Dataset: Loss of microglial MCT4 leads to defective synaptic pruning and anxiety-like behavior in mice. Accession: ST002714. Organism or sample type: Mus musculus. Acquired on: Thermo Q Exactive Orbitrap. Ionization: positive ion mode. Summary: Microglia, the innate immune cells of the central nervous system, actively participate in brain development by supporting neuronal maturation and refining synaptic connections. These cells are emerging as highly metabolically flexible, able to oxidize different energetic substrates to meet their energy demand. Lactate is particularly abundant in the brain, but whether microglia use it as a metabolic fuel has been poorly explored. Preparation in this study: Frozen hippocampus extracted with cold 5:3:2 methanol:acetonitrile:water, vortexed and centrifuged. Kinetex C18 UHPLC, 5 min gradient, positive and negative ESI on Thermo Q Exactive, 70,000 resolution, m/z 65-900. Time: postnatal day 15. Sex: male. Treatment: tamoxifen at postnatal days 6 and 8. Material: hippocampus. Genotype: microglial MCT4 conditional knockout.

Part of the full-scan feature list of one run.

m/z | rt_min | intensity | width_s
90.065 | 1.95 | 4.5e4 | 2
154.142 | 1.95 | 4.1e4 | 2
758.569 | 1.95 | 3.5e4 | 2
838.632 | 1.95 | 3.5e4 | 6
744.554 | 1.95 | 3.3e4 | 1
84.731 | 1.95 | 3.0e4 | 2
81.617 | 1.95 | 2.9e4 | 2
787.546 | 1.95 | 2.8e4 | 4
90.177 | 1.95 | 2.7e4 | 2
854.569 | 1.95 | 2.6e4 | 2
151.112 | 1.95 | 2.6e4 | 1
87.399 | 1.95 | 2.4e4 | 4
580.361 | 1.95 | 2.3e4 | 6
596.320 | 1.95 | 2.3e4 | 3
718.575 | 1.95 | 2.1e4 | 5
650.440 | 1.95 | 2.1e4 | 3
89.729 | 1.95 | 2.0e4 | 2
626.331 | 1.95 | 1.9e4 | 4
81.729 | 1.95 | 1.7e4 | 3
811.544 | 1.95 | 1.7e4 | 4
531.328 | 1.95 | 1.7e4 | 3
733.557 | 1.95 | 1.7e4 | 1
772.582 | 1.95 | 1.6e4 | 3
89.953 | 1.95 | 1.6e4 | 5
327.272 | 1.95 | 1.5e4 | 3
823.544 | 1.95 | 1.5e4 | 3
744.589 | 1.95 | 1.5e4 | 5
411.740 | 1.95 | 1.5e4 | 2
121.101 | 1.95 | 1.4e4 | 3
886.552 | 1.95 | 1.2e4 | 3
66.034 | 1.95 | 1.1e4 | 3
859.605 | 1.95 | 1.1e4 | 5
214.180 | 1.97 | 5.1e4 | 2
328.721 | 1.97 | 4.1e4 | 1
99.081 | 1.97 | 2.8e4 | 2
90.507 | 1.97 | 2.3e4 | 2
100.076 | 1.97 | 1.3e4 | 2
424.242 | 1.97 | 7.5e3 | 3
388.227 | 1.98 | 3.4e5 | 2
284.295 | 1.98 | 1.9e4 | 4
125.096 | 1.98 | 1.4e4 | 3
364.358 | 1.98 | 7.8e3 | 3
110.522 | 1.98 | 2.4e5 | 2
331.248 | 1.98 | 3.6e4 | 2
87.062 | 1.98 | 3.0e4 | 6
86.097 | 1.98 | 2.4e4 | 3
74.071 | 1.98 | 2.4e4 | 8
122.925 | 1.98 | 1.9e4 | 2
242.926 | 1.98 | 1.5e4 | 3
102.074 | 1.98 | 1.5e4 | 5
313.238 | 1.98 | 1.2e4 | 2
106.951 | 1.98 | 9.8e3 | 3
778.538 | 1.98 | 9.4e3 | 8
156.042 | 1.98 | 8.3e3 | 3
112.520 | 1.98 | 6.9e3 | 3
794.603 | 1.98 | 6.6e3 | 4
836.546 | 1.98 | 6.3e3 | 3
755.542 | 1.98 | 6.1e3 | 5
233.079 | 1.98 | 6.0e3 | 3
347.222 | 1.99 | 2.3e4 | 1
331.217 | 1.99 | 1.6e4 | 2
769.593 | 1.99 | 7.2e3 | 2
796.621 | 1.99 | 6.8e3 | 2
754.571 | 1.99 | 5.1e3 | 6
246.152 | 2.00 | 4.4e4 | 2
404.222 | 2.00 | 3.7e4 | 2
418.238 | 2.00 | 2.7e4 | 2
90.065 | 2.00 | 2.1e4 | 6
228.150 | 2.00 | 1.1e4 | 2
360.275 | 2.00 | 1.0e4 | 2
472.343 | 2.00 | 9.6e3 | 2
297.243 | 2.00 | 5.1e3 | 5
789.049 | 2.00 | 4.4e3 | 5
844.529 | 2.00 | 3.5e3 | 7
163.076 | 2.01 | 6.0e4 | 2
261.110 | 2.01 | 5.7e4 | 2
239.128 | 2.01 | 4.9e4 | 2
136.022 | 2.01 | 1.4e4 | 2
760.514 | 2.01 | 1.2e4 | 6
323.222 | 2.01 | 4.4e3 | 3
228.196 | 2.02 | 8.2e4 | 2
223.064 | 2.03 | 8.1e4 | 1
304.300 | 2.03 | 4.9e3 | 4
811.542 | 2.03 | 4.4e3 | 5
780.589 | 2.03 | 2.5e3 | 9
84.064 | 2.03 | 3.4e5 | 5
496.340 | 2.03 | 2.5e5 | 4
518.322 | 2.03 | 7.9e3 | 3
824.552 | 2.03 | 3.0e3 | 8
354.319 | 2.03 | 2.9e3 | 13
219.150 | 2.04 | 2.2e4 | 2
325.238 | 2.04 | 1.8e4 | 4
856.513 | 2.04 | 3.2e3 | 7
110.522 | 2.05 | 4.4e4 | 7
89.507 | 2.05 | 3.9e4 | 7
418.238 | 2.05 | 2.5e4 | 3
760.643 | 2.05 | 1.4e4 | 4
81.617 | 2.05 | 1.1e4 | 6
878.571 | 2.05 | 1.0e4 | 9
90.177 | 2.05 | 9.9e3 | 5
87.399 | 2.05 | 9.9e3 | 4
84.731 | 2.05 | 9.9e3 | 8
398.327 | 2.05 | 9.8e3 | 7
89.729 | 2.05 | 6.2e3 | 3
316.249 | 2.05 | 5.3e3 | 3
258.279 | 2.05 | 4.6e3 | 7
791.626 | 2.05 | 3.9e3 | 8
779.542 | 2.05 | 3.9e3 | 9
276.199 | 2.05 | 3.6e3 | 3
727.546 | 2.05 | 3.5e3 | 13
101.071 | 2.06 | 1.4e5 | 3
307.227 | 2.06 | 3.4e4 | 2
152.047 | 2.06 | 3.6e3 | 9
800.041 | 2.06 | 2.8e3 | 7
862.633 | 2.06 | 2.8e3 | 5
110.024 | 2.06 | 2.7e3 | 6
225.196 | 2.07 | 5.6e4 | 2
289.216 | 2.07 | 1.4e4 | 4
111.522 | 2.07 | 3.2e3 | 8
105.111 | 2.07 | 2.5e3 | 11
158.154 | 2.08 | 1.5e5 | 2
267.174 | 2.08 | 1.9e4 | 3
779.578 | 2.08 | 5.2e3 | 9
716.523 | 2.08 | 2.7e3 | 11
144.982 | 2.09 | 3.4e5 | 6
415.212 | 2.09 | 1.5e5 | 3
84.506 | 2.09 | 1.9e4 | 6
602.273 | 2.09 | 7.6e3 | 5
879.573 | 2.09 | 6.1e3 | 7
760.528 | 2.09 | 4.7e3 | 5
87.173 | 2.09 | 3.7e3 | 2
256.152 | 2.09 | 3.5e3 | 10
788.521 | 2.09 | 3.2e3 | 9
650.440 | 2.09 | 3.2e3 | 2
88.060 | 2.09 | 3.1e3 | 11
844.585 | 2.09 | 2.6e3 | 9
860.611 | 2.09 | 2.5e3 | 8
104.107 | 2.09 | 6.4e4 | 6
108.081 | 2.09 | 6.0e3 | 8
189.053 | 2.09 | 4.3e3 | 4
190.912 | 2.09 | 3.9e3 | 6
274.874 | 2.09 | 3.9e3 | 14
174.938 | 2.09 | 2.7e3 | 5
414.735 | 2.09 | 2.4e3 | 6
343.296 | 2.10 | 6.9e3 | 5
429.772 | 2.10 | 3.2e3 | 8
343.267 | 2.11 | 4.6e3 | 5
314.269 | 2.11 | 4.3e3 | 5
420.284 | 2.11 | 2.6e3 | 4
143.061 | 2.12 | 3.2e3 | 7
90.008 | 2.12 | 3.1e3 | 4
84.508 | 2.13 | 5.7e4 | 5
81.045 | 2.13 | 2.9e4 | 2
84.057 | 2.13 | 2.5e4 | 3
117.066 | 2.13 | 1.1e4 | 3
268.227 | 2.13 | 7.4e3 | 3
75.055 | 2.13 | 7.3e3 | 3
87.399 | 2.13 | 6.0e3 | 8
260.168 | 2.13 | 3.6e3 | 3
81.521 | 2.13 | 3.4e3 | 6
233.111 | 2.13 | 3.3e3 | 2
180.045 | 2.13 | 2.8e3 | 6
411.264 | 2.13 | 2.4e3 | 6
812.523 | 2.14 | 2.0e4 | 9
81.617 | 2.14 | 6.3e3 | 6
338.342 | 2.14 | 5.5e3 | 4
374.319 | 2.14 | 4.5e3 | 3
89.953 | 2.14 | 3.1e3 | 5
145.980 | 2.14 | 3.0e3 | 7
424.777 | 2.14 | 2.8e3 | 7
812.046 | 2.14 | 2.8e3 | 3
433.725 | 2.14 | 2.7e3 | 7
87.173 | 2.14 | 2.6e3 | 5
81.729 | 2.14 | 2.5e3 | 5
278.248 | 2.14 | 7.8e3 | 3
144.982 | 2.15 | 3.3e5 | 3
364.358 | 2.15 | 4.5e3 | 4
105.954 | 2.15 | 4.5e3 | 9
342.337 | 2.16 | 6.4e3 | 3
173.079 | 2.16 | 4.9e3 | 5
413.306 | 2.16 | 4.8e3 | 2
195.102 | 2.17 | 1.3e4 | 2
299.259 | 2.17 | 7.2e3 | 2
294.243 | 2.17 | 5.7e3 | 3
281.248 | 2.17 | 4.5e3 | 5
84.508 | 2.18 | 3.5e4 | 3
109.023 | 2.18 | 1.8e4 | 12
84.057 | 2.18 | 1.6e4 | 2
409.347 | 2.18 | 1.2e4 | 3
448.343 | 2.18 | 8.8e3 | 10
84.731 | 2.19 | 3.8e3 | 5
359.241 | 2.19 | 2.9e3 | 5
144.982 | 2.20 | 3.7e5 | 4
140.082 | 2.20 | 6.0e4 | 2
179.093 | 2.20 | 2.4e4 | 3
155.155 | 2.20 | 5.0e3 | 2
397.311 | 2.20 | 4.8e3 | 2
186.186 | 2.20 | 4.1e3 | 2
120.056 | 2.20 | 3.6e3 | 3
374.212 | 2.20 | 3.3e3 | 3
